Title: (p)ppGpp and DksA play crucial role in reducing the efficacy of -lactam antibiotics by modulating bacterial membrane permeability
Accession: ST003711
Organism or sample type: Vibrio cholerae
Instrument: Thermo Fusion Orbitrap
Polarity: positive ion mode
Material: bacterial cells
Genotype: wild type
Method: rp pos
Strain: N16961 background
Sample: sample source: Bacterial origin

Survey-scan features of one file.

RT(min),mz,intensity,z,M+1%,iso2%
7.47,217.1071,4.6e4,-,-,-
7.47,222.1852,1.0e4,-,-,-
7.47,257.1370,8.7e3,-,-,-
7.47,172.1413,7.1e3,-,-,-
7.50,182.0811,3.1e4,-,-,-
7.50,217.0472,2.8e4,-,-,-
7.50,181.0859,9.5e3,-,-,-
7.50,142.9493,8.1e3,-,-,-
7.50,95.0605,7.6e3,-,-,-
7.50,167.0703,7.1e3,-,-,-
7.50,211.2056,6.2e3,-,-,-
7.50,179.1054,5.8e3,-,-,-
7.53,279.1703,2.1e4,-,-,-
7.53,195.0650,2.1e4,-,-,-
7.53,478.1463,1.3e4,-,-,-
7.53,151.9746,9.7e3,-,-,-
7.53,468.1021,8.7e3,-,-,-
7.56,159.0652,4.7e4,-,-,-
7.56,141.0910,2.6e4,-,-,-
7.56,191.0679,1.8e4,-,-,-
7.56,302.2074,1.2e4,-,-,-
7.56,270.2510,7.9e3,-,-,-
7.56,81.0529,7.8e3,-,-,-
7.56,150.0155,5.8e3,-,-,-
7.59,169.0859,2.3e4,-,-,-
7.59,123.0805,1.8e4,-,-,-
7.59,163.9876,6.4e3,-,-,-
7.62,342.2388,2.8e4,-,-,-
7.62,120.9809,1.7e4,-,-,-
7.62,175.0730,1.7e4,-,-,-
7.62,129.0547,1.1e4,-,-,-
7.62,281.2476,8.4e3,-,-,-
7.62,327.0083,7.1e3,-,-,-
7.65,525.2882,5.0e4,-,-,-
7.65,153.0910,3.6e4,-,-,-
7.65,193.0835,2.7e4,-,-,-
7.65,112.1203,1.4e4,-,-,-
7.65,117.1023,1.1e4,-,-,-
7.65,195.0652,1.0e4,-,-,-
7.65,243.1955,9.7e3,-,-,-
